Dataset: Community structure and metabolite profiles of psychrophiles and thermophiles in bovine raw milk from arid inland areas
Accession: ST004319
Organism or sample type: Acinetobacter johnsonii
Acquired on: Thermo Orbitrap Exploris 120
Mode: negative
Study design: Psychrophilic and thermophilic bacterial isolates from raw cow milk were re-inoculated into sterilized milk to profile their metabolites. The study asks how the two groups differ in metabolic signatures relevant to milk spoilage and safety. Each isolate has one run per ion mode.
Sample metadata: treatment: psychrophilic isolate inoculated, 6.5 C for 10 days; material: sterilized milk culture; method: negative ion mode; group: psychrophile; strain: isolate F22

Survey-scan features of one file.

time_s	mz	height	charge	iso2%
343	383.1436	5.0e4	-	-
343	499.1509	4.0e4	-	-
343	455.1439	3.5e4	-	-
343	803.5654	3.4e4	-	-
343	377.2605	3.0e4	-	-
343	642.2715	2.9e4	-	-
343	182.0099	2.4e4	-	-
344	393.1726	8.2e4	1	-
344	405.1719	4.3e4	-	-
344	239.0777	2.6e4	-	-
344	735.4389	2.5e4	-	-
344	410.1629	3.8e4	-	-
344	181.0722	3.4e4	-	-
344	507.3552	2.6e4	-	-
344	543.2901	2.5e4	-	-
344	299.0992	2.2e4	-	-
344	280.2371	2.1e4	-	-
344	856.6636	2.0e4	-	-
344	173.9578	1.8e4	-	-
344	510.1029	1.6e4	-	-
344	329.2345	1.4e4	-	-
344	641.3536	4.9e4	-	-
344	130.9990	4.3e4	-	-
344	531.1191	3.4e4	-	-
344	138.9711	3.2e4	-	-
344	411.3852	2.7e4	-	-
344	645.1521	2.5e4	-	-
344	475.1155	2.5e4	-	-
344	256.0733	2.4e4	-	-
344	191.1083	2.1e4	-	-
344	211.0991	1.9e4	-	-
344	525.1169	1.1e5	-	-
344	653.2725	1.1e5	1	33
344	118.9271	5.3e4	-	-
344	713.2397	5.3e4	1	-
344	833.2639	4.9e4	-	-
344	561.0249	3.9e4	-	-
344	619.3725	3.5e4	-	-
344	827.1657	3.4e4	-	-
344	200.8594	3.3e4	-	-
344	433.0981	3.1e4	-	-
344	587.3663	2.8e4	-	-
344	158.0826	2.3e4	-	-
344	194.9891	1.9e4	-	-
344	154.9662	1.6e4	-	-
345	361.1673	4.7e4	-	-
345	467.1459	4.3e4	-	-
345	378.1577	4.1e4	-	-
345	759.2808	3.9e4	-	-
345	581.2329	3.8e4	-	-
345	196.9848	3.1e4	-	-
345	817.5219	2.6e4	-	-
345	384.3574	2.6e4	-	-
345	194.8562	2.4e4	-	-
345	239.9134	2.2e4	-	-
345	361.0816	2.0e4	-	-
345	351.1386	4.7e4	-	-
345	458.0263	4.1e4	-	-
345	241.1815	2.7e4	-	-
345	171.1031	5.1e4	-	-
345	497.1530	4.9e4	-	-
345	551.3820	3.0e4	-	-
346	799.3669	9.2e4	1	35
346	173.8292	5.3e4	-	-
346	619.2761	2.9e4	-	-
346	173.0508	2.4e4	-	-
346	182.9938	1.9e4	-	-
346	647.3162	1.8e4	-	-
346	327.1645	7.1e4	-	-
346	877.3445	4.3e4	-	-
346	193.0875	4.2e4	-	-
346	485.3142	3.6e4	-	-
346	521.2917	3.3e4	-	-
346	548.3094	2.4e4	-	-
346	930.6103	2.3e4	-	-
346	437.2226	1.4e5	1	-
346	286.9872	2.4e4	-	-
346	821.5696	2.3e4	-	-
346	848.6003	1.9e4	-	-
346	118.9271	7.7e4	-	-
346	360.2762	6.0e4	-	-
346	823.3667	5.8e4	-	-
346	585.0823	4.4e4	-	-
346	635.1528	3.4e4	-	-
346	668.4339	3.0e4	-	-
347	382.9885	2.4e4	-	-
347	614.1452	2.2e4	-	-
347	323.2235	2.2e4	-	-
347	508.3515	2.1e4	-	-
347	821.6338	1.9e4	-	-
347	239.0779	1.7e4	-	-
347	697.3929	5.6e4	1	-
347	345.2653	3.8e4	-	-
347	194.9121	2.2e4	-	-
347	300.9665	1.9e4	-	-
347	409.2358	1.5e5	1	-
347	700.4397	5.5e4	-	-
347	154.9477	3.2e4	-	-
347	257.0700	2.2e4	-	-
347	464.0744	1.8e4	-	-
348	856.4270	5.5e4	1	-
348	582.0347	2.9e4	-	-
348	256.0946	2.3e4	-	-
348	565.0813	1.3e5	1	-
348	785.4769	9.4e4	1	53
348	475.1999	5.0e4	-	-
348	548.2998	2.9e4	-	-
348	647.0413	8.6e4	1	-
348	675.0359	6.7e4	-	-
348	555.1040	4.7e4	-	-
348	891.4009	3.9e4	-	-
348	421.1560	3.7e4	-	-
348	271.1207	2.6e4	-	-
348	893.3996	2.4e4	-	-
348	423.0814	1.9e4	-	-
348	795.5552	1.9e4	-	-
348	172.9584	1.5e5	-	-
348	855.4249	1.1e5	-	-
348	816.5065	4.2e4	-	-
348	218.9639	4.0e4	-	-
348	490.1878	3.7e4	-	-
348	527.3193	3.2e4	-	-
348	140.9865	3.0e4	-	-
348	258.0524	2.9e4	-	-
348	541.1793	2.8e4	-	-
348	650.0919	2.2e4	-	-
349	567.0788	4.3e4	-	-
349	267.1972	3.7e4	-	-
349	843.3929	3.4e4	-	-
349	395.2665	2.9e4	-	-
349	127.8976	2.2e4	-	-
349	510.1038	2.2e4	-	-
349	183.0303	2.1e4	-	-
349	889.4983	8.3e4	-	-
349	526.1163	4.3e4	-	-
349	399.2757	2.4e4	-	-
349	820.5657	2.2e4	-	-
349	527.0911	2.0e4	-	-
349	527.1146	2.7e4	-	-
349	408.2188	2.5e4	-	-
349	142.0513	2.2e4	-	-
349	159.0303	2.1e4	-	-
350	463.0966	4.8e4	-	-
350	256.0729	3.8e4	-	-
350	341.2703	3.6e4	-	-
350	674.5166	2.6e4	-	-
350	112.0520	2.5e4	-	-
350	112.9883	2.5e4	-	-
350	586.0837	2.5e4	-	-
350	699.4981	2.4e4	-	-
350	341.3067	1.0e5	-	-
350	393.0175	6.9e4	-	-
350	171.1394	3.2e4	-	-
350	299.2236	3.0e4	-	-
350	406.0905	2.6e4	-	-
350	539.1281	3.5e4	-	-
350	890.5010	3.5e4	1	-
350	875.6736	3.0e4	-	-
350	533.2289	2.4e4	-	-
351	860.5367	1.3e5	1	22
351	544.1037	6.2e4	-	-
351	653.3035	5.5e4	-	-
351	528.1837	3.0e4	-	-
351	598.5066	2.6e4	-	-
351	255.1970	2.2e4	-	-
351	543.1058	9.8e4	-	-
351	482.0474	9.6e4	1	-
351	655.3065	4.3e4	-	-
351	146.9939	3.6e4	-	-
351	173.0411	2.8e4	-	-
351	497.0517	2.8e4	-	-
351	905.3408	2.4e4	-	-
351	450.3158	1.8e4	-	-
351	790.5985	1.6e4	-	-
351	965.4001	1.7e5	1	42
351	947.3893	1.5e5	1	54
351	347.0113	1.5e5	-	-
351	489.1313	9.6e4	-	-
351	547.2849	8.8e4	1	-
351	513.1226	4.9e4	-	-
351	741.5440	3.4e4	-	-
351	411.3852	3.1e4	-	-
351	673.3963	2.7e4	-	-
351	423.1820	1.9e4	-	-
351	211.1344	6.4e4	-	-
351	465.0575	5.6e4	-	-
351	692.1385	3.8e4	-	-
351	327.2549	3.7e4	-	-
351	342.3100	3.4e4	-	-
351	194.9005	2.8e4	-	-
351	300.9998	2.7e4	-	-
351	821.6321	2.6e4	-	-
351	869.6472	1.9e4	-	-
352	602.0725	4.9e4	1	-
352	441.1929	4.3e4	-	-
352	181.0721	3.5e4	-	-
352	814.4355	2.2e4	-	-
352	748.5775	2.2e4	-	-
352	375.2758	2.2e4	-	-
352	456.0290	8.2e4	-	-
